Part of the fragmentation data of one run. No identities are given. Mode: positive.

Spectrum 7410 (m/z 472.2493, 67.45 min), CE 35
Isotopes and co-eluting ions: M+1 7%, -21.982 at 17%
Dominant | 431.0861
Major | 453.4517,454.2852
Minor | 172.0647,179.0053,217.9239,279.3088,299.2363,369.4250,391.2365,416.2566,426.2849,429.9771,448.7809,455.4967,456.9590,463.2020
Trace | 215.1248,247.8961,368.4158,385.3586

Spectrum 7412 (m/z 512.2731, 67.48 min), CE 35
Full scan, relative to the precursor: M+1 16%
Dominant | 494.7436,502.8891
Major | 267.9910,405.1432,449.3800,455.3738,470.5159,480.1955,489.2586,493.2422
Minor | 210.0773,274.7772,419.3925

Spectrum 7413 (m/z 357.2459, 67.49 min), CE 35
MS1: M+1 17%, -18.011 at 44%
Dominant | 339.3902
Major | 316.0144
Minor | 315.3658,321.3396
Trace | 160.9989,213.0459,254.9564,263.3058,270.1633,296.2099,297.1432,313.0756,333.9123,348.3800

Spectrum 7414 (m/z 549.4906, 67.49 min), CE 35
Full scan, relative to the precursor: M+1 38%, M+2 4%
Dominant | 309.3392,531.0754
Major | 253.0802,255.0750,271.0797,310.3336,312.9528,392.1270,400.4264,451.4675,491.7195,502.4296,503.1913,507.6727,513.9819,527.0668,531.8218,532.4846
Minor | 164.9903,270.2691,335.3343,367.4227,526.0412,528.2087

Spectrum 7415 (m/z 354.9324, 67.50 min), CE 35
Dominant | 313.2583,313.9781,331.0233,337.3823
Major | 331.7943,336.3634
Minor | 294.9611
Trace | 125.0854,147.0981,151.1179,169.0279,172.0781,180.8895,201.0465,206.2142,209.0103,211.0988,225.2738,239.0905,243.1133,257.3160,259.9632,267.3238,277.2489,283.3537,286.1348,292.2404,296.1056,297.9710,308.0661,310.0283,316.8394,335.1102

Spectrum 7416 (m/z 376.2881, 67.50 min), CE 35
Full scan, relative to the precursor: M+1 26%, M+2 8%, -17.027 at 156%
Dominant | 358.2401,359.0155
Major | 334.8770,339.9824,353.3928,367.1388
Minor | 123.0539,167.1026,168.8796,223.8701,285.2290,304.1461,327.0365,333.2700

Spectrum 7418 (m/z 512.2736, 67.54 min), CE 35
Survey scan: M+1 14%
Dominant | 250.9331,256.1339,280.2647,339.2659,420.4843,438.9598,452.0271,467.4664,471.4731,480.6741,490.3663
Major | 342.1211,493.4457

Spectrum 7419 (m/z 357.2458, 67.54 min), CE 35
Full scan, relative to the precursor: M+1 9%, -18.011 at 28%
Dominant | 339.3950
Major | 338.6901
Minor | 297.3354,315.8757
Trace | 118.9578,146.8365,171.0903,197.0735,245.2838,269.1181,270.0345,296.2931,313.3338,314.3279,315.0545,329.2893

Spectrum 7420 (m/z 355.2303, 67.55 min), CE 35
Dominant | 314.0793,337.1871
Major | 313.3247,331.1820
Minor | 319.3637,331.9800
Trace | 129.1163,146.8587,162.9990,204.8388,241.1268,243.3080,309.1609

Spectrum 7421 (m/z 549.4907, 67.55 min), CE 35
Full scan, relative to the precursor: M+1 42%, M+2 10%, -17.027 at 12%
Dominant | 310.3647,476.3899,530.6872,531.4338,532.5058
Major | 237.3000,255.0953,306.3200,311.8278,313.2271,393.3405,422.7239,426.8484,449.0175,503.5728,504.6617,505.4570,506.4732,507.5081,508.2178,521.3118,540.6136

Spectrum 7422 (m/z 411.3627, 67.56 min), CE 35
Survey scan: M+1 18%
Dominant | 393.3886
Major | 317.1613
Minor | 163.0538,175.1911,239.2648,241.3003,247.2930,253.2035,267.0282,269.1941,309.1700,313.2708,337.1351,367.1062,375.3224
Trace | 123.0498,142.8894,149.0725,159.0616,161.0401,211.0388,223.1108,260.2133,299.3340,307.1977,338.1222,365.4034,381.4706,403.3611,406.9071

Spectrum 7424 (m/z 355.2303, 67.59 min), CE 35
Dominant | 313.7018,337.1766
Major | 326.3662,327.3137
Minor | 331.0899,331.9227
Trace | 200.9045,255.1989,267.0409,271.2767,281.2023,297.2472,309.3074,311.1487,339.8911

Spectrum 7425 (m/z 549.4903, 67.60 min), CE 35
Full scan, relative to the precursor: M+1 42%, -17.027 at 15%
Dominant | 531.1459,532.1520
Major | 220.8195,237.2049,239.2938,242.1171,309.1175,413.1937,503.1612
Minor | 313.6793,369.0767,461.3833,489.1489,519.5582,521.8702,525.6196,528.3306

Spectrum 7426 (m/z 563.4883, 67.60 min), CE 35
Dominant | 313.1693,545.5547
Major | 255.0323,443.2171,517.8478
Minor | 294.2210,406.2592,425.3677,460.9647,501.4520,528.3303

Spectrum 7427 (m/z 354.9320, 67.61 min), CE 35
Dominant | 313.3008,326.3621,337.3326
Major | 313.9997,331.0565,336.2676
Minor | 295.2576,331.7919
Trace | 110.9869,113.0572,142.1275,173.0563,183.1023,199.0738,210.9285,223.2185,243.0278,247.0580,251.2263,256.9473,267.0777,294.1908,308.1838,310.3445,318.9334,323.2170,332.4036

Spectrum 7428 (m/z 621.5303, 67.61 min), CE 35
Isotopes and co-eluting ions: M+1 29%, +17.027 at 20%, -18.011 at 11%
Dominant | 291.3445,313.1171,585.3187,603.6735
Major | 251.1334,262.7631,335.1939,447.0977,449.4188,491.0737,505.8372,518.7701,530.2247,542.3212,576.3498,579.9677,601.5196
Minor | 329.2283,579.2203,593.2475

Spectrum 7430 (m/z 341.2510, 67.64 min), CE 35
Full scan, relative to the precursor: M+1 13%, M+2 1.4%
Dominant | 323.2714
Trace | 120.9671,133.0097,135.1188,146.8497,148.9830,160.9969,163.1105,173.0082,175.1243,215.1521,231.0747,295.2914,300.2198,305.0996,312.3742

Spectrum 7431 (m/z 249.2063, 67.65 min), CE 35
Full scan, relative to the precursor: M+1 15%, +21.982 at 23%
Dominant | 173.0381
Major | 114.9096,231.1340
Minor | 117.0433
Trace | 101.0266,122.8676,134.8990,136.1606,163.0008,175.1063,179.2043,189.0083,191.0430,193.2112,205.1099,207.7737,213.0664,221.1883

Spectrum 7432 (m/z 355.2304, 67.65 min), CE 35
Dominant | 313.3430,314.0630,337.1451
Major | 331.9588
Minor | 267.1747,331.0452
Trace | 147.0110,189.1633,195.0522,203.2030,241.1683,297.1686,301.2654,309.2775,319.3460,334.0923,343.4162

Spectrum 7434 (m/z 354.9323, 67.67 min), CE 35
Dominant | 313.2394,326.3647,331.1486
Major | 313.9717,336.3908,337.3314
Minor | 295.1278
Trace | 175.2185,212.2682,214.2499,216.2469,224.9328,242.2282,243.1989,267.2888,270.9485,273.1602,291.2606,296.0946,301.2476,309.3079,319.1538,332.0963

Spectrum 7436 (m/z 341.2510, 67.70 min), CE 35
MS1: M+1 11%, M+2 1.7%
Dominant | 323.3344
Minor | 247.2473
Trace | 108.9318,120.9655,135.0045,146.9372,149.0577,161.0981,175.0371,183.1028,245.2240,299.2595,305.2845

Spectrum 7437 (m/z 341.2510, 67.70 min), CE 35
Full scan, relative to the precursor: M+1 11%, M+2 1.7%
Dominant | 325.2690
Minor | 307.2514
Trace | 247.2090,302.0985

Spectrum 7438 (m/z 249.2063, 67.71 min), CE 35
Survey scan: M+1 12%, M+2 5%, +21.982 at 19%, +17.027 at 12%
Dominant | 172.9951
Major | 114.9362,231.1678
Minor | 100.9397,116.9540,174.9082
Trace | 131.1040,141.0849,147.1015,189.1786,203.1116,205.1004,208.0471,209.0513,238.1088

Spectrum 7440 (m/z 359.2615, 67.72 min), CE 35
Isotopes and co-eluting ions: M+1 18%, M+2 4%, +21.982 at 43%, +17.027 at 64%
Dominant | 341.3791
Minor | 105.9810,251.1423,265.1665,323.2111,350.2538
Trace | 107.0964,143.0313,187.0613,207.8912,215.1214,295.1853,299.2837,314.2958,315.8292,317.7126,324.0024,336.0213,344.9207

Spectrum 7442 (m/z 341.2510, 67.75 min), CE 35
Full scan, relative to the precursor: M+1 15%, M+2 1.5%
Dominant | 323.2780
Minor | 247.2720
Trace | 120.9036,122.9581,135.0161,146.9492,160.9918,173.1068,187.2069,217.0994,231.0749,245.2094,282.9807,295.2562,299.1911,299.9100,305.2320

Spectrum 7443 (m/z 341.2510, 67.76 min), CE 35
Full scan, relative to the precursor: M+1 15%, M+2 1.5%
Dominant | 325.2834
Trace | 247.3120,301.8946,307.0786,315.3737

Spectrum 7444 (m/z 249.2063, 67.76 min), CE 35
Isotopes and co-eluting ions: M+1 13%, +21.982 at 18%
Dominant | 172.9727
Major | 114.8999,231.2054
Minor | 116.9703,193.2228,203.0931,241.2472
Trace | 101.0038,108.9443,120.9889,151.0486,161.0685,164.9988,174.8666,179.0920,189.0446,207.9323,213.1499,220.1584,220.9660,237.1774

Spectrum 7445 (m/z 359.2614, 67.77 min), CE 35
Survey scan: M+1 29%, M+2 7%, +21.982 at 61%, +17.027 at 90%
Dominant | 341.2989
Minor | 255.3109,296.2968,313.2373,317.7948,323.3854
Trace | 173.1430,209.2437,221.0827,238.9980,251.2492,252.9730,264.3207,267.9694,269.1289,274.8230,284.1681,289.0033,292.2877,329.1833,342.2430,343.1027,347.9032

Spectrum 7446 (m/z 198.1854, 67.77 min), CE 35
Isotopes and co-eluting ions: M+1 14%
Dominant | 82.9600,96.9971
Major | 66.9277,68.9430,78.9557,80.9568,85.9630,95.0212,99.9241,106.9120,111.0293,114.0065,121.0888,125.0512,128.0404,156.1463,180.0897
Minor | 71.1053,71.9294,83.9788,102.1007,104.8709,109.0092,123.0395,135.1521,138.0838,139.1656,142.0932,156.9366,163.1606
Trace | 90.8818,112.9584,116.0676,140.9421,170.0323,177.0911

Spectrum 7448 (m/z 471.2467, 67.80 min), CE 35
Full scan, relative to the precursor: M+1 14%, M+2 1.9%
Dominant | 218.0280,430.1482
Major | 176.9462
Minor | 235.0605,425.4609,446.2294,453.3628
Trace | 175.0321,186.0094,205.9783,224.2453,244.3017,247.8310,261.2894,269.2246,290.1370,357.3082,360.3688,379.3393,383.4111,413.2251,428.4150,455.3751

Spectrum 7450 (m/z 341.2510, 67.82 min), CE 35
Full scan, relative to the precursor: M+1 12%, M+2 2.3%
Dominant | 325.2704
Trace | 185.0529,243.2208,301.8991,307.2655,315.2656

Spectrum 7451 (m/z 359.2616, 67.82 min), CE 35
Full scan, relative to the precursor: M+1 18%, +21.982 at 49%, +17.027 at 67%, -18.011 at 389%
Dominant | 341.3627
Minor | 251.2373,265.2856,275.3022,313.1595,317.8725,323.3344
Trace | 120.9687,130.9082,177.2286,225.1111,244.1365,276.0964,279.0299,282.8869,291.2467,310.2970,312.3004,329.3796,336.0249,339.2265,342.1753

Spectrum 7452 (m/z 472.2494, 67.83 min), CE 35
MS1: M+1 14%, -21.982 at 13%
Dominant | 431.0074
Major | 176.9185,218.0103,423.2459,430.2339,436.4300,448.3721,449.0788,453.4117,454.3956,456.0840,465.8016
Minor | 156.9613,177.8468,219.0288,263.2035,279.2952,304.0880,322.7015,336.1140,348.1411,356.0181,385.3388,398.4542,411.7849,413.4592,427.3977,428.6937,431.6948,469.4884

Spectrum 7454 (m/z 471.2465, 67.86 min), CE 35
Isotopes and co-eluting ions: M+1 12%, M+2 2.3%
Dominant | 430.1170
Major | 217.9486
Minor | 176.9565,219.1066,220.1281,425.5083,429.4645,447.2202,447.8923,453.1617
Trace | 206.1649,234.0021,258.0509,299.1497,313.3098,314.2817,323.2191,336.3903,353.3763,372.8694,383.9044,385.0490,391.4013,411.3020,428.2182,430.7708

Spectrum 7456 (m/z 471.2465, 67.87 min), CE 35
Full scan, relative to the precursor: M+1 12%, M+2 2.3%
Dominant | 430.3763,431.0245,453.5107,454.2108
Major | 218.0339,218.9738,247.8107,300.3729,340.3247,370.2005,381.3037,382.2529,405.1553,407.0474,426.0824,448.1261,449.1220,462.5589
Minor | 239.2757,254.2706,285.1732,287.0016,322.2995,357.3151,359.3304,399.0995,436.3366,438.6609

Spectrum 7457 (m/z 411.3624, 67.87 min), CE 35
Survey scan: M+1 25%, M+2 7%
Dominant | 393.4336
Minor | 145.0973,173.0215,175.1653,193.9465,243.2520,253.0958,257.1807,311.3488,317.2452,353.0208,365.7049,369.3411,370.1720,392.7096,394.3477,399.0426,401.8159,402.8499,407.4940
Trace | 129.0398,149.1047,169.1611,182.9715,185.9901,210.0529,227.2618,229.1710,267.3040,279.3224,295.0959,313.3031,354.1235,367.3617,378.7765,391.4051

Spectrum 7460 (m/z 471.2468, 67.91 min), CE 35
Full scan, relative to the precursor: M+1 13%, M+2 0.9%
Dominant | 217.9772,430.0731
Major | 447.7344
Minor | 176.9092,453.1674
Trace | 190.8761,219.7506,233.8100,257.9503,265.9484,267.8230,272.0434,281.2202,295.0084,305.9011,331.8008,353.4019,357.3811,382.2688,383.9485,407.3966,410.2478,442.3335,446.9499,454.3086,456.3409,457.5043,462.2101,465.1604

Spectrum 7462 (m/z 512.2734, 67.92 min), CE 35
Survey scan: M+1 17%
Dominant | 494.5090
Major | 255.3000,274.1788,322.9725,336.0993,409.3506,451.0502,465.4052,469.1907,477.1653,484.2355,490.3967,495.2787
Minor | 470.3671

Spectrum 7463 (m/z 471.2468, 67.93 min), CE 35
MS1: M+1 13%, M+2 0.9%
Dominant | 431.0977
Major | 218.0520,218.9761,425.6585,430.2619,448.8997,453.3568
Minor | 235.9738,351.2994,417.2555,436.8303,454.3083,462.9320
Trace | 318.0477,337.1302,339.1164,369.0402,370.9897,407.7050,409.6602,426.4449

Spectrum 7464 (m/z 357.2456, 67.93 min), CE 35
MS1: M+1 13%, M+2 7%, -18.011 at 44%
Dominant | 338.7653
Major | 315.8812
Minor | 269.2069,321.1081,329.2364
Trace | 111.0816,114.8409,121.1426,137.0948,147.0439,198.8715,224.9861,249.9456,255.0580,256.1867,283.2222,294.6785,300.1186,309.8433,311.1418,313.2050,327.2852,333.7067,337.1086,347.3927

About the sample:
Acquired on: LTQ-FT (Thermo Fisher Scientific)
This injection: a blank or control run
Study: LC-MS analysis of parsley
